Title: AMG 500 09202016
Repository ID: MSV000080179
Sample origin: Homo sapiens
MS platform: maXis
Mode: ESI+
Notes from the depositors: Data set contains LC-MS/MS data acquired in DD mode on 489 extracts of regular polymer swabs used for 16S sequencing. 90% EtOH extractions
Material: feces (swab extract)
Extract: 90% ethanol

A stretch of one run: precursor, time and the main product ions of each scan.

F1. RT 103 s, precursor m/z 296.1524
(102.9882, 25),
(105.0718, 20),
(111.0441, 23),
(111.1169, 14),
(120.0478, 25),
(129.0536, 30),
(133.0860, 20),
(179.1040, 19),
(187.9082, 26),
(193.1582, 20),
(203.9677, 14),
(232.8538, 27),
(237.0343, 18),
(242.9222, 14),
(250.9445, 23),
(277.8161, 19),
(293.9412, 22),
(296.1506, 100)

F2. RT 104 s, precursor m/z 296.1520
(89.0583, 71),
(107.0712, 49),
(131.0660, 39),
(135.0421, 55),
(137.0585, 43),
(147.1012, 49),
(177.1088, 69),
(180.1377, 45),
(208.0510, 51),
(209.0478, 57),
(218.9345, 100),
(225.0184, 41),
(226.0512, 73),
(227.9510, 55),
(237.0326, 73),
(250.9387, 61),
(256.2596, 45),
(257.2467, 55),
(259.0154, 98),
(259.8800, 73),
(277.1373, 49)

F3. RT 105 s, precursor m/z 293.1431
(168.9225, 7),
(183.0757, 8),
(189.0431, 15),
(203.9178, 10),
(207.0546, 14),
(214.9297, 13),
(215.0891, 8),
(223.0366, 12),
(233.0343, 6),
(241.0392, 26),
(242.0341, 7),
(243.0354, 9),
(251.0780, 11),
(251.1231, 10),
(263.0898, 8),
(266.9091, 6),
(267.9106, 7),
(269.0280, 11),
(275.0197, 9),
(277.1023, 13),
(284.9385, 7),
(293.1420, 100)

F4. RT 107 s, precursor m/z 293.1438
(100.9957, 7),
(107.0367, 5),
(131.1115, 5),
(144.0799, 6),
(151.0928, 7),
(152.0589, 5),
(153.0613, 6),
(163.0264, 10),
(181.0158, 6),
(183.0850, 6),
(189.0468, 7),
(207.0537, 22),
(223.0282, 7),
(224.0717, 5),
(227.1064, 14),
(241.0385, 17),
(252.0848, 5),
(259.0446, 12),
(271.1310, 5),
(272.2042, 6),
(291.2327, 5),
(293.1437, 100)

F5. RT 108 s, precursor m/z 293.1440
(163.0322, 28),
(189.0393, 11),
(192.0035, 12),
(193.0620, 22),
(196.0836, 15),
(204.0658, 14),
(205.0265, 15),
(207.0542, 30),
(208.0555, 19),
(215.0562, 19),
(218.0510, 12),
(221.9140, 12),
(226.0928, 11),
(233.0679, 12),
(234.0705, 12),
(241.0380, 47),
(249.1213, 13),
(251.0773, 33),
(259.0446, 11),
(273.8889, 15),
(277.0923, 24),
(293.1457, 100)

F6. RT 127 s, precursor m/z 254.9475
(89.0581, 13),
(90.9776, 14),
(164.0184, 12),
(168.9235, 12),
(169.9346, 21),
(171.9346, 16),
(186.9334, 23),
(204.9436, 18),
(205.9363, 13),
(213.9160, 100),
(231.9325, 63),
(234.9407, 22),
(235.0804, 13),
(235.9477, 24),
(236.9407, 34),
(242.0851, 16),
(248.8993, 15),
(249.9429, 13),
(250.9266, 18),
(252.9448, 25),
(253.1083, 14),
(253.1438, 18)

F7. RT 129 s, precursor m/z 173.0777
(126.9615, 14),
(126.9732, 17),
(131.9277, 14),
(132.0044, 22),
(142.9839, 11),
(144.0002, 10),
(147.0285, 20),
(148.9724, 11),
(150.0126, 16),
(161.9918, 9),
(173.0747, 100)

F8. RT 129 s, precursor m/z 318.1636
(89.0578, 4),
(100.9930, 4),
(102.0671, 4),
(111.0754, 8),
(113.0036, 4),
(115.0773, 4),
(132.0570, 5),
(142.0872, 6),
(146.0913, 5),
(151.0341, 4),
(209.0279, 4),
(246.1319, 5),
(264.9050, 5),
(265.9117, 4),
(293.8960, 8),
(296.9200, 4),
(301.1513, 3),
(312.0203, 4),
(315.0739, 4),
(316.1627, 7),
(316.6596, 3),
(318.1679, 100)

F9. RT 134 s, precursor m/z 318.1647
(80.0554, 4),
(87.0399, 2),
(89.0611, 3),
(120.0457, 1),
(132.0591, 1),
(146.0926, 1),
(164.0346, 2),
(179.1233, 1),
(184.0946, 2),
(190.0394, 1),
(191.0708, 2),
(199.1219, 2),
(245.2094, 2),
(251.8439, 1),
(253.0795, 2),
(259.9183, 2),
(271.0434, 1),
(274.1394, 1),
(285.8955, 1),
(288.2911, 1),
(316.1578, 2),
(318.1649, 100)

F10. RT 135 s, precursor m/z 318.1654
(80.0574, 1),
(84.9598, 1),
(89.0592, 2),
(100.9953, 1),
(102.0670, 1),
(113.1052, 1),
(124.0808, 1),
(129.0806, 1),
(131.0667, 1),
(132.0578, 1),
(133.0843, 1),
(142.0364, 1),
(159.1004, 1),
(183.0348, 1),
(184.0733, 1),
(188.9677, 1),
(199.0936, 1),
(262.0402, 1),
(309.3720, 1),
(316.1519, 2),
(316.6616, 1),
(318.1644, 100)

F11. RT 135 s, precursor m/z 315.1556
(89.0586, 6),
(103.0346, 3),
(119.0006, 6),
(124.0828, 3),
(126.0488, 3),
(133.0790, 2),
(145.0193, 4),
(161.0623, 2),
(174.0731, 5),
(177.1141, 3),
(188.1070, 3),
(189.0435, 3),
(196.0856, 4),
(197.0999, 3),
(207.0529, 9),
(208.0558, 3),
(218.0954, 2),
(251.0790, 7),
(277.0938, 5),
(293.1452, 3),
(302.8764, 3),
(315.1570, 100)

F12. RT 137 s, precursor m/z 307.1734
(89.0610, 91),
(115.0526, 10),
(122.0393, 13),
(124.0742, 15),
(133.0856, 100),
(135.0621, 11),
(136.0736, 10),
(144.0726, 12),
(147.0528, 10),
(166.0903, 20),
(175.1320, 10),
(176.0597, 11),
(191.0874, 12),
(193.0618, 12),
(219.0791, 11),
(222.1367, 12),
(261.0343, 18),
(261.1200, 11),
(263.1041, 26),
(263.9045, 12),
(281.9154, 16),
(305.1511, 14)

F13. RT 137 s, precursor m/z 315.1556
(89.0612, 9),
(100.9896, 3),
(133.0850, 11),
(144.0804, 4),
(155.0978, 4),
(160.0568, 3),
(161.0648, 7),
(163.0316, 13),
(172.0349, 4),
(181.0338, 7),
(189.0386, 6),
(193.0516, 3),
(196.0841, 3),
(207.0529, 18),
(233.0633, 4),
(251.0773, 14),
(263.8871, 4),
(277.0986, 6),
(278.3015, 3),
(293.1477, 9),
(303.1053, 4),
(315.1547, 100)

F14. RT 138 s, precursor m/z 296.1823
(80.0545, 11),
(89.0590, 100),
(97.0643, 9),
(110.0681, 11),
(115.0733, 8),
(116.0619, 12),
(124.0788, 28),
(125.0666, 14),
(133.0841, 32),
(177.1090, 29),
(192.0196, 7),
(193.0461, 13),
(204.9031, 9),
(216.0958, 9),
(224.0630, 11),
(239.0895, 9),
(241.0354, 14),
(251.0999, 15),
(253.9227, 11),
(257.2458, 8),
(283.1733, 11),
(284.1807, 11)

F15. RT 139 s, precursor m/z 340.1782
(84.0837, 1),
(86.0947, 1),
(87.0447, 2),
(88.0776, 1),
(89.0622, 3),
(102.0656, 1),
(133.0858, 3),
(134.9615, 1),
(147.1007, 1),
(177.1115, 2),
(188.0992, 1),
(196.0864, 1),
(216.9532, 1),
(243.1532, 1),
(244.9689, 1),
(264.0696, 1),
(297.1331, 1),
(304.9864, 1),
(313.0140, 1),
(318.1548, 1),
(338.1691, 3),
(340.1762, 100)

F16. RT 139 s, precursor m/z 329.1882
(81.0335, 13),
(84.0793, 16),
(84.9585, 12),
(87.0414, 12),
(89.0583, 70),
(103.0275, 17),
(131.0785, 14),
(133.0844, 100),
(144.0748, 28),
(166.0936, 19),
(177.1152, 52),
(188.1058, 15),
(210.1219, 14),
(216.0475, 15),
(221.1407, 24),
(263.9143, 14),
(265.8952, 14),
(268.0934, 13),
(281.9173, 14),
(283.1721, 19),
(309.1860, 13),
(317.1319, 18)

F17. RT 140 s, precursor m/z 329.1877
(89.0595, 100),
(90.0624, 7),
(107.0685, 7),
(117.0934, 5),
(133.0841, 53),
(133.9323, 6),
(144.0781, 53),
(155.0970, 6),
(158.0921, 4),
(166.0925, 13),
(175.0926, 7),
(177.1126, 13),
(188.1040, 15),
(193.0673, 7),
(195.1224, 5),
(221.1308, 18),
(222.1404, 10),
(254.1368, 5),
(262.8657, 5),
(268.1747, 5),
(281.9200, 5),
(283.1709, 6)

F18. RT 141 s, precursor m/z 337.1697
(89.0596, 34),
(90.0635, 4),
(100.9918, 3),
(133.0882, 8),
(144.0772, 18),
(145.0163, 6),
(161.0689, 3),
(163.0275, 8),
(166.0918, 4),
(181.0376, 5),
(183.0790, 4),
(188.0992, 5),
(207.0531, 10),
(225.0607, 5),
(233.0687, 5),
(251.0808, 14),
(252.0893, 4),
(259.0889, 3),
(271.1313, 3),
(277.0954, 7),
(321.1252, 3),
(337.1704, 100)

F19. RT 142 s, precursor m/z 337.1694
(89.0608, 24),
(103.0396, 5),
(107.0685, 5),
(124.0769, 4),
(126.0446, 3),
(133.0844, 11),
(144.0769, 16),
(145.0161, 7),
(161.0683, 7),
(163.0288, 5),
(166.0935, 6),
(177.1117, 7),
(183.0782, 4),
(188.1018, 5),
(207.0539, 13),
(233.0690, 4),
(249.1196, 3),
(251.0782, 13),
(277.0910, 8),
(315.1566, 5),
(321.1243, 4),
(337.1693, 100)

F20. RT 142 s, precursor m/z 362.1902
(80.0553, 1),
(81.0654, 1),
(89.0593, 5),
(90.0589, 1),
(133.0844, 4),
(155.0698, 1),
(155.0995, 1),
(163.0273, 1),
(163.0620, 1),
(167.1004, 1),
(188.1027, 1),
(203.1137, 1),
(207.0495, 1),
(208.0517, 1),
(221.1406, 1),
(247.2213, 1),
(326.3858, 1),
(337.6694, 1),
(353.0565, 1),
(359.6877, 3),
(360.1828, 1),
(362.1917, 100)

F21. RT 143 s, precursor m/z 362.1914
(89.0596, 3),
(133.0873, 2),
(144.0793, 1),
(166.0909, 2),
(177.1106, 1),
(207.0526, 1),
(221.1339, 1),
(251.0785, 1),
(359.6837, 2),
(360.1857, 3),
(362.1918, 100)

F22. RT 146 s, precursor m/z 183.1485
(85.0675, 17),
(97.9667, 11),
(113.9650, 18),
(115.9778, 7),
(117.9795, 9),
(119.9494, 7),
(122.1000, 11),
(131.9769, 17),
(141.9594, 36),
(156.1361, 88),
(157.1394, 9),
(159.0716, 10),
(159.9704, 100),
(160.9681, 8),
(177.9734, 8),
(183.1466, 60)

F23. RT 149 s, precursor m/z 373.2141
(89.0601, 61),
(95.0502, 25),
(123.0680, 18),
(123.1125, 18),
(124.0876, 27),
(129.0518, 18),
(133.0852, 100),
(143.0891, 19),
(144.0776, 46),
(177.1132, 44),
(183.0482, 22),
(188.1039, 27),
(199.1272, 18),
(240.0448, 20),
(270.9861, 23),
(289.1801, 19),
(307.8517, 19),
(347.1680, 34),
(349.0291, 23),
(370.7067, 19),
(371.0752, 19),
(371.1626, 21)

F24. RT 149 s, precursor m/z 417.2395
(80.0533, 8),
(87.0423, 7),
(89.0599, 100),
(90.0637, 6),
(102.0675, 4),
(124.0777, 7),
(129.0527, 4),
(131.0674, 8),
(133.0858, 55),
(134.0898, 4),
(144.0763, 53),
(166.0905, 24),
(175.0909, 8),
(177.1106, 22),
(188.1017, 12),
(210.1174, 4),
(221.1415, 5),
(239.1482, 6),
(265.1664, 6),
(283.1805, 9),
(291.0462, 4),
(415.2692, 4)

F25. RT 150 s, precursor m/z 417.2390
(87.0422, 18),
(89.0594, 100),
(90.0629, 6),
(117.0888, 10),
(124.0833, 9),
(128.0626, 5),
(131.0730, 6),
(133.0533, 5),
(133.0855, 91),
(144.0772, 63),
(166.0907, 27),
(177.1121, 44),
(184.0926, 5),
(188.1044, 17),
(221.1393, 23),
(239.1487, 8),
(283.1714, 11),
(284.1907, 10),
(291.0621, 5),
(347.1665, 7),
(375.2129, 6),
(415.2889, 6)

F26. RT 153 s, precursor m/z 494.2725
(88.0465, 1),
(89.0583, 8),
(102.0683, 2),
(122.0384, 1),
(124.0818, 2),
(133.0850, 10),
(144.0769, 4),
(166.0912, 2),
(177.1121, 3),
(188.1033, 3),
(191.0314, 1),
(210.1173, 1),
(221.1357, 1),
(233.0628, 1),
(251.0766, 2),
(254.1410, 1),
(283.1681, 1),
(332.1709, 1),
(491.2616, 6),
(491.7612, 4),
(492.2774, 1),
(494.2705, 100)

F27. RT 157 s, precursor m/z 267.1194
(97.0988, 15),
(109.1030, 16),
(123.0068, 10),
(165.1621, 18),
(170.0417, 22),
(183.0719, 16),
(197.0598, 14),
(201.0932, 10),
(201.1989, 14),
(205.1194, 11),
(205.9894, 31),
(207.1023, 13),
(216.0668, 11),
(231.9020, 5),
(249.1412, 11),
(255.2041, 7),
(267.1194, 100)

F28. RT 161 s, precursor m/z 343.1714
(84.0772, 13),
(95.0901, 12),
(119.0832, 14),
(132.0480, 14),
(134.0510, 13),
(134.0984, 14),
(161.0590, 13),
(169.0859, 14),
(176.0198, 13),
(182.0203, 12),
(205.1230, 12),
(209.1355, 14),
(214.1190, 12),
(217.0172, 13),
(243.1268, 12),
(244.1801, 12),
(255.1581, 16),
(295.0807, 13),
(301.1124, 12),
(314.1066, 12),
(341.1567, 100),
(341.2565, 19)

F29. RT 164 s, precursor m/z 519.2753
(89.0598, 11),
(102.0663, 4),
(119.0563, 2),
(124.0822, 2),
(133.0849, 12),
(161.0965, 2),
(165.0764, 2),
(175.0908, 3),
(177.1073, 3),
(178.1195, 2),
(243.1166, 2),
(303.1354, 2),
(331.1724, 2),
(347.1645, 2),
(376.1273, 2),
(396.3302, 3),
(463.2451, 2),
(486.2203, 2),
(498.9966, 2),
(516.2766, 2),
(517.2853, 5),
(519.2772, 100)

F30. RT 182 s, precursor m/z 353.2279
(79.0559, 9),
(80.0633, 8),
(81.0426, 7),
(95.0510, 11),
(95.0878, 16),
(123.1177, 8),
(137.0942, 8),
(211.1260, 10),
(216.1392, 7),
(233.1143, 13),
(237.1993, 11),
(254.1501, 9),
(291.1643, 9),
(293.0908, 7),
(293.1378, 27),
(294.1431, 8),
(295.1384, 9),
(322.1254, 8),
(351.1757, 27),
(351.2104, 29),
(351.2577, 8),
(353.2329, 100)

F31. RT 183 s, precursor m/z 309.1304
(80.9994, 8),
(123.1134, 10),
(125.0931, 8),
(132.0677, 5),
(137.1196, 8),
(137.9591, 4),
(154.0771, 4),
(180.0288, 6),
(185.0600, 9),
(185.1334, 5),
(206.1509, 10),
(216.0856, 8),
(220.1408, 8),
(233.0968, 8),
(237.1559, 6),
(249.1123, 5),
(272.1404, 6),
(289.1824, 8),
(290.1878, 7),
(293.2129, 7),
(307.1884, 6),
(309.1275, 100)

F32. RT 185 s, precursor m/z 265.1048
(95.0078, 11),
(95.0845, 10),
(111.0828, 12),
(116.0490, 10),
(126.0441, 10),
(130.0100, 10),
(133.0383, 12),
(143.0187, 9),
(150.0910, 7),
(166.0797, 14),
(205.0832, 8),
(217.0262, 10),
(232.1176, 8),
(238.9094, 5),
(243.1330, 11),
(254.1393, 9),
(255.9878, 7),
(257.0047, 7),
(258.0783, 4),
(263.0924, 6),
(265.1014, 100)

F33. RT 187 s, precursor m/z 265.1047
(84.0795, 11),
(95.0865, 10),
(97.0683, 15),
(108.0883, 5),
(110.9781, 11),
(125.0956, 10),
(133.1270, 11),
(139.0069, 9),
(164.0714, 7),
(169.0850, 15),
(181.0205, 16),
(192.0913, 11),
(201.0353, 10),
(223.1922, 13),
(230.0383, 8),
(247.1699, 10),
(252.1285, 15),
(265.1045, 100)

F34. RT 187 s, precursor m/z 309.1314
(83.0883, 10),
(105.0425, 7),
(105.0684, 7),
(112.0382, 7),
(113.1288, 9),
(123.1136, 11),
(125.0953, 9),
(143.1040, 10),
(171.1394, 11),
(187.1139, 7),
(191.1105, 9),
(202.1249, 7),
(216.1224, 7),
(246.1428, 7),
(249.1167, 24),
(249.1639, 13),
(263.1666, 8),
(289.1914, 9),
(297.1225, 11),
(307.1479, 8),
(307.3185, 7),
(309.1293, 100)

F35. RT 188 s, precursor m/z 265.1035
(115.0525, 5),
(136.9363, 8),
(139.1132, 9),
(141.1077, 8),
(145.9868, 6),
(155.1263, 11),
(160.0648, 12),
(163.1324, 7),
(166.0864, 8),
(198.0446, 6),
(207.1491, 11),
(229.1587, 11),
(251.1679, 10),
(254.1476, 8),
(265.1000, 100)

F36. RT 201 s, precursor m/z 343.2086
(85.1024, 2),
(94.0710, 2),
(183.1740, 5),
(194.0927, 2),
(240.2317, 100),
(241.2359, 20),
(343.2078, 88)

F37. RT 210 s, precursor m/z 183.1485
(101.0060, 6),
(156.1398, 100),
(159.9663, 20),
(161.1029, 12),
(165.1219, 12),
(166.9026, 16),
(176.9799, 15),
(183.1473, 80)

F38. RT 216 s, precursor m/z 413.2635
(91.0543, 2),
(107.0850, 2),
(119.0865, 3),
(121.0988, 2),
(133.1018, 2),
(145.0967, 2),
(149.1304, 3),
(159.1172, 2),
(173.1344, 2),
(175.1483, 16),
(176.1501, 2),
(215.1785, 1),
(251.2012, 2),
(291.1560, 2),
(291.1925, 2),
(351.1785, 7),
(351.2158, 2),
(352.1906, 2),
(367.1818, 1),
(411.1991, 19),
(411.2498, 46),
(413.2657, 100)

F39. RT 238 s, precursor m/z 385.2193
(81.0689, 3),
(89.0572, 2),
(91.0523, 2),
(96.0317, 2),
(119.0851, 1),
(127.8357, 2),
(132.0712, 1),
(133.0640, 3),
(158.1015, 2),
(171.0075, 2),
(177.0199, 2),
(177.0932, 2),
(179.1422, 2),
(200.0400, 1),
(211.0282, 1),
(218.1149, 2),
(342.2187, 2),
(343.8331, 1),
(360.2217, 6),
(361.2317, 1),
(382.2089, 1),
(385.2180, 100)

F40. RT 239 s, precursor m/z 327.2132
(81.0717, 10),
(89.0572, 11),
(97.9907, 10),
(127.1097, 15),
(151.1446, 6),
(191.1838, 8),
(205.1206, 8),
(237.1129, 9),
(253.1630, 4),
(269.1349, 6),
(290.2213, 7),
(293.2075, 6),
(325.1647, 6),
(325.2154, 9),
(327.2086, 100)

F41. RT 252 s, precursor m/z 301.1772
(91.0555, 5),
(95.0849, 5),
(102.0526, 5),
(109.0963, 6),
(128.0640, 6),
(153.0907, 5),
(167.1423, 3),
(173.0105, 4),
(173.1309, 3),
(188.1540, 4),
(189.1370, 4),
(203.1845, 4),
(205.0016, 3),
(213.0436, 6),
(243.1008, 5),
(261.0801, 11),
(279.0919, 4),
(281.1396, 4),
(297.1003, 5),
(298.1069, 3),
(299.1025, 2),
(301.1768, 100)

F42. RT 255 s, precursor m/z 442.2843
(81.0703, 3),
(89.0598, 8),
(95.0846, 4),
(109.1014, 5),
(121.0641, 2),
(133.0853, 7),
(144.0775, 3),
(183.1726, 5),
(227.1997, 100),
(228.2034, 11),
(289.1664, 2),
(333.1860, 2),
(377.2120, 2)

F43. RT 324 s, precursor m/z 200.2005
(84.0789, 10),
(107.0758, 5),
(118.0752, 5),
(158.9573, 7),
(200.2031, 100)

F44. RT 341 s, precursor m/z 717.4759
(171.1370, 1),
(172.1399, 1),
(199.1697, 1),
(200.1738, 1),
(283.2612, 1),
(309.2794, 2),
(414.3407, 1),
(545.3251, 1),
(573.3594, 1),
(713.5213, 1),
(714.5197, 1),
(717.4761, 100)

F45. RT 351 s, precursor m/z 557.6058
(109.1482, 1),
(121.1544, 2),
(131.1058, 1),
(135.1758, 1),
(149.1963, 1),
(159.1871, 1),
(161.1989, 1),
(177.1927, 1),
(301.2643, 1),
(319.2732, 3),
(320.2751, 1),
(322.9076, 1),
(417.4276, 1),
(481.7458, 1),
(499.5748, 2),
(500.5859, 1),
(513.5412, 1),
(554.5945, 7),
(555.0964, 4),
(555.6085, 3),
(556.0438, 1),
(557.6046, 100)

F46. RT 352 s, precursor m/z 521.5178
(89.0787, 4),
(133.1130, 3),
(283.3240, 100),
(284.3279, 16),
(311.3624, 5),
(517.9540, 3),
(518.4507, 11),
(518.9562, 5)

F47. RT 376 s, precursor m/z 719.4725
(171.1373, 13),
(227.2007, 12),
(717.4769, 100),
(719.4720, 52)

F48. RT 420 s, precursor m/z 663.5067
(171.1371, 3),
(199.1692, 97),
(200.1727, 11),
(227.2004, 100),
(228.2039, 15),
(255.2316, 2),
(339.3250, 3)

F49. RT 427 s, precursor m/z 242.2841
(85.1002, 100)

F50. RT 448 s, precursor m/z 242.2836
(177.1666, 14),
(180.1514, 16),
(223.1994, 5),
(242.2816, 100)

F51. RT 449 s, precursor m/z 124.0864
(123.7472, 6),
(124.0569, 8),
(124.0847, 100),
(124.1525, 11),
(124.4721, 6)

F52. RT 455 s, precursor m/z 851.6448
(227.1997, 99),
(228.2029, 15),
(255.2313, 100),
(256.2341, 19),
(257.2400, 2),
(283.2627, 4),
(311.2922, 4)

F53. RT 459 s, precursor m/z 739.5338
(171.1385, 2),
(172.1401, 1),
(227.1982, 1),
(309.2825, 1),
(310.2802, 1),
(457.2727, 1),
(736.6131, 1),
(739.5328, 100)

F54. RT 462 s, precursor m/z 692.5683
(76.0398, 1),
(95.0862, 3),
(121.0938, 1),
(131.0881, 2),
(143.1053, 3),
(171.1473, 1),
(199.1621, 2),
(227.1996, 39),
(228.2025, 4),
(243.1764, 1),
(255.2288, 3),
(279.1338, 1),
(283.2621, 2),
(311.2975, 3),
(339.2597, 1),
(414.2995, 6),
(415.3098, 3),
(457.4467, 1),
(552.5363, 4),
(688.2397, 1),
(689.9625, 2),
(692.5674, 100)

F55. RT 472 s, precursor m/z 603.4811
(199.1690, 11),
(200.1720, 2),
(227.1996, 100),
(228.2037, 12),
(255.2324, 11)

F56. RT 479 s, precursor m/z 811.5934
(110.1122, 1),
(147.1227, 1),
(175.1222, 1),
(199.1691, 3),
(200.1691, 2),
(201.1360, 1),
(227.1997, 1),
(231.1479, 1),
(255.2291, 2),
(288.1579, 1),
(309.2779, 2),
(310.2789, 1),
(311.2925, 4),
(345.2248, 1),
(346.2444, 1),
(352.1922, 1),
(530.3409, 1),
(807.6312, 2),
(808.6552, 10),
(809.5416, 1),
(809.6485, 21),
(811.5935, 100)

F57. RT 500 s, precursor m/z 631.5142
(227.1999, 98),
(228.2035, 15),
(255.2314, 100),
(256.2355, 16)

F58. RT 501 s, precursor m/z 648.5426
(199.1721, 4),
(227.2004, 100),
(228.2039, 17),
(255.2317, 99),
(256.2360, 14),
(283.2633, 6),
(284.2698, 3),
(425.2862, 5),
(453.3207, 4),
(632.5124, 2),
(648.5434, 13)

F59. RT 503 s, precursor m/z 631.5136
(95.0858, 2),
(109.1034, 2),
(171.1412, 4),
(199.1690, 37),
(200.1737, 4),
(227.1999, 100),
(228.2034, 17),
(255.2314, 99),
(256.2346, 12),
(283.2625, 36),
(284.2632, 4),
(311.2918, 8)

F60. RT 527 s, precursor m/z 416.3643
(95.0859, 2),
(122.0722, 2),
(123.0803, 5),
(135.0805, 2),
(149.0975, 2),
(150.0676, 9),
(151.0748, 77),
(152.0782, 7),
(177.0908, 7),
(191.1068, 15),
(192.1099, 3),
(205.1216, 8),
(219.1351, 2),
(416.3642, 100)

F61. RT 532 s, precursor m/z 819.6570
(227.2002, 60),
(228.2036, 9),
(255.2315, 100),
(256.2350, 16),
(283.2627, 90),
(284.2674, 19),
(311.2943, 56),
(312.2994, 8)

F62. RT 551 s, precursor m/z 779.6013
(153.0385, 1),
(227.2035, 2),
(255.2305, 2),
(256.2356, 1),
(283.2646, 1),
(307.8331, 1),
(311.2915, 2),
(312.3044, 1),
(497.3446, 1),
(533.1486, 1),
(551.3399, 1),
(776.6635, 19),
(777.5017, 1),
(777.6663, 8),
(779.6030, 100)

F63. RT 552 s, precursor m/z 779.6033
(97.0999, 1),
(183.2153, 1),
(227.2019, 3),
(255.2294, 4),
(256.2359, 1),
(264.2726, 1),
(266.2794, 1),
(309.2867, 1),
(311.3011, 1),
(312.2989, 1),
(476.2764, 1),
(578.4131, 1),
(633.4156, 1),
(709.3068, 1),
(736.9208, 1),
(743.1700, 1),
(770.3508, 1),
(776.6630, 10),
(777.4044, 1),
(777.4428, 1),
(777.6678, 5),
(779.6037, 100)
